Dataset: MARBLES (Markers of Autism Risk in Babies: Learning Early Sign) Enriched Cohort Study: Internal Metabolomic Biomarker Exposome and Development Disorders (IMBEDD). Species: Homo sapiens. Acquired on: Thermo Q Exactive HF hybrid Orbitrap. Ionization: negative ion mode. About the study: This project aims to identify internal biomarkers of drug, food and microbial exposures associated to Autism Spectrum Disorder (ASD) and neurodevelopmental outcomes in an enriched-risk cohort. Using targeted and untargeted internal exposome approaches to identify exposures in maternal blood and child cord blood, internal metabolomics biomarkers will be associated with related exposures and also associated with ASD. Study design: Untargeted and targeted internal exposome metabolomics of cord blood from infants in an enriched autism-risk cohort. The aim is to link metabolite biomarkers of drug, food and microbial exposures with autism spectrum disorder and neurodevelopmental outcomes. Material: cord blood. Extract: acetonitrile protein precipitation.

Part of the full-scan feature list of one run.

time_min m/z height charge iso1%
0.97 564.917 2.6e5 - -
0.97 574.862 2.2e5 - -
0.97 277.145 1.7e5 - -
0.97 397.197 1.7e5 - -
0.97 498.298 1.1e5 - -
0.97 413.971 8.3e4 - -
0.97 572.904 7.9e4 - -
0.97 429.945 7.0e4 - -
0.97 756.804 6.9e4 - -
0.97 640.892 6.8e4 - -
0.97 782.876 4.4e4 - -
0.97 144.046 2.8e5 - -
0.97 686.857 1.2e5 - -
0.97 345.983 9.7e4 - -
0.97 250.965 7.4e4 - -
0.97 521.847 6.4e4 - -
0.97 263.980 1.5e5 - -
0.97 401.913 8.2e4 - -
0.97 359.999 6.6e4 - -
0.97 470.893 6.5e4 - -
0.97 602.915 6.4e4 - -
0.97 1060.944 4.8e4 - -
0.97 566.854 4.4e4 - -
0.97 207.019 4.0e4 - -
0.98 117.210 5.1e5 - -
0.98 702.852 8.5e4 - -
0.98 808.817 8.3e4 - -
0.98 768.861 7.6e4 - -
0.98 143.072 6.0e4 - -
0.98 784.834 5.2e4 - -
0.98 644.962 5.2e4 - -
0.98 374.907 4.6e4 - -
0.98 412.967 4.8e5 - -
0.98 452.923 2.6e5 - -
0.98 700.872 8.8e4 - -
0.98 770.840 6.5e4 - -
0.98 399.955 6.4e4 - -
0.98 497.932 5.6e4 - -
0.98 126.993 5.5e4 - -
0.98 516.840 5.4e4 - -
0.98 217.108 3.6e4 - -
0.98 322.899 3.0e4 - -
0.99 117.188 1.7e5 - -
0.99 534.926 1.3e5 - -
0.99 390.881 7.3e4 - -
0.99 564.896 5.5e4 - -
0.99 349.061 4.8e4 - -
0.99 494.970 2.3e5 - -
0.99 562.959 1.1e5 - -
0.99 716.867 8.5e4 - -
0.99 494.285 7.7e4 - -
0.99 794.801 6.6e4 - -
0.99 294.141 4.7e4 - -
1.00 398.952 5.6e5 - -
1.00 440.999 2.1e5 - -
1.00 592.948 1.7e5 - -
1.00 648.879 1.3e5 - -
1.00 726.813 1.1e5 - -
1.00 520.911 1.0e5 - -
1.00 455.014 9.8e4 - -
1.00 632.884 8.7e4 - -
1.00 576.974 7.5e4 - -
1.00 674.953 7.2e4 - -
1.00 752.887 6.2e4 - -
1.00 716.847 6.1e4 - -
1.00 784.855 5.8e4 - -
1.00 495.279 5.2e4 - -
1.00 529.264 5.1e4 - -
1.00 172.958 4.8e4 - -
1.00 406.855 4.0e4 - -
1.00 606.963 9.9e4 - -
1.00 724.855 8.1e4 - -
1.00 402.908 6.1e4 - -
1.00 686.878 5.3e4 - -
1.01 291.008 6.2e5 - -
1.01 358.996 5.1e5 - -
1.01 510.944 3.7e5 - -
1.01 536.884 2.2e5 - -
1.01 117.188 2.2e5 - -
1.01 127.028 1.2e5 - -
1.01 472.946 1.1e5 - -
1.01 710.839 7.9e4 - -
1.01 482.913 4.5e5 - -
1.01 496.928 4.2e5 - -
1.01 442.957 4.1e5 - -
1.01 426.983 3.8e5 - -
1.01 466.939 2.8e5 - -
1.01 550.900 2.7e5 - -
1.01 456.972 2.1e5 - -
1.01 117.206 1.5e5 - -
1.01 632.905 1.5e5 - -
1.01 548.942 1.4e5 - -
1.01 334.921 1.1e5 - -
1.01 538.975 9.7e4 - -
1.01 126.976 9.3e4 - -
1.01 523.002 7.3e4 - -
1.01 714.909 7.0e4 - -
1.01 554.950 6.0e4 - -
1.01 700.894 5.8e4 - -
1.01 404.897 4.6e4 - -
1.01 384.936 6.4e5 - -
1.01 480.955 2.8e5 - -
1.01 580.891 2.5e5 - -
1.01 397.186 2.5e5 - -
1.01 373.011 2.1e5 - -
1.01 142.021 1.6e5 - -
1.01 508.986 1.5e5 - -
1.01 662.895 1.3e5 - -
1.01 646.921 1.3e5 - -
1.01 660.936 1.1e5 - -
1.01 331.968 1.1e5 - -
1.01 317.952 1.1e5 - -
1.01 630.947 9.0e4 - -
1.01 415.929 6.8e4 - -
1.01 616.932 6.2e4 - -
1.01 281.073 5.9e4 - -
1.01 634.842 5.6e4 - -
1.02 468.897 4.9e5 1 5
1.02 526.918 2.4e5 - -
1.02 393.175 1.2e5 - -
1.02 169.124 5.2e4 - -
1.02 137.046 4.8e4 - -
1.02 511.948 4.1e4 - -
1.02 524.960 2.2e5 - -
1.02 117.231 1.9e5 - -
1.02 622.939 9.0e4 - -
1.02 756.824 5.2e4 - -
1.02 640.893 5.0e4 - -
1.02 387.027 4.6e4 - -
1.02 521.869 4.1e4 - -
1.02 256.237 3.9e4 - -
1.03 740.829 9.6e4 - -
1.03 746.857 7.2e4 - -
1.03 824.791 6.9e4 - -
1.03 822.832 6.9e4 - -
1.03 738.870 6.5e4 - -
1.03 730.883 6.1e4 - -
1.03 786.814 4.8e4 - -
1.03 117.189 1.7e5 - -
1.03 634.864 1.6e5 - -
1.03 540.934 1.6e5 - -
1.03 596.865 1.6e5 - -
1.03 280.949 1.1e5 - -
1.03 294.964 7.9e4 - -
1.03 836.849 6.0e4 - -
1.03 694.843 5.6e4 - -
1.03 252.948 4.8e4 - -
1.03 512.278 4.0e4 - -
1.04 578.933 2.5e5 - -
1.04 678.870 9.7e4 - -
1.04 718.826 8.3e4 - -
1.04 500.885 7.5e4 - -
1.04 770.819 6.6e4 - -
1.04 514.900 5.9e4 - -
1.04 182.978 4.9e4 - -
1.04 590.990 4.9e4 - -
1.04 117.210 5.1e5 - -
1.04 498.887 3.5e5 - -
1.04 528.877 1.8e5 - -
1.04 266.933 1.8e5 - -
1.04 618.890 1.3e5 - -
1.04 664.853 1.1e5 - -
1.04 320.998 1.0e5 - -
1.04 624.897 8.8e4 - -
1.04 292.011 5.4e4 - -
1.04 443.960 4.7e4 - -
1.04 414.926 6.4e5 - -
1.04 428.941 6.4e5 - -
1.04 430.899 4.8e5 - -
1.04 374.970 4.6e5 1 14
1.04 306.982 3.9e5 - -
1.04 512.902 3.5e5 - -
1.04 444.915 3.4e5 1 8
1.04 566.875 2.6e5 - -
1.04 215.166 1.7e5 - -
1.04 305.024 1.4e5 - -
1.04 608.922 1.4e5 - -
1.04 672.840 1.2e5 - -
1.04 676.912 1.2e5 - -
1.04 474.905 9.6e4 - -
1.04 704.810 9.4e4 - -
1.04 404.959 9.1e4 - -
1.04 692.885 7.6e4 - -
1.04 612.840 7.3e4 - -
1.04 816.803 6.0e4 - -
1.05 458.931 2.7e5 - -
1.05 552.859 2.3e5 - -
1.05 594.906 2.2e5 - -
1.05 388.985 1.9e5 - -
1.05 620.848 1.6e5 - -
1.05 658.825 1.5e5 - -
1.05 322.956 1.3e5 - -
1.05 542.892 1.2e5 - -
1.05 690.927 7.7e4 - -
1.05 838.808 6.2e4 - -
1.05 854.781 4.8e4 - -
1.05 566.854 4.7e4 - -
1.05 484.871 3.6e5 - -
1.05 117.169 9.7e4 - -
1.05 688.815 8.4e4 - -
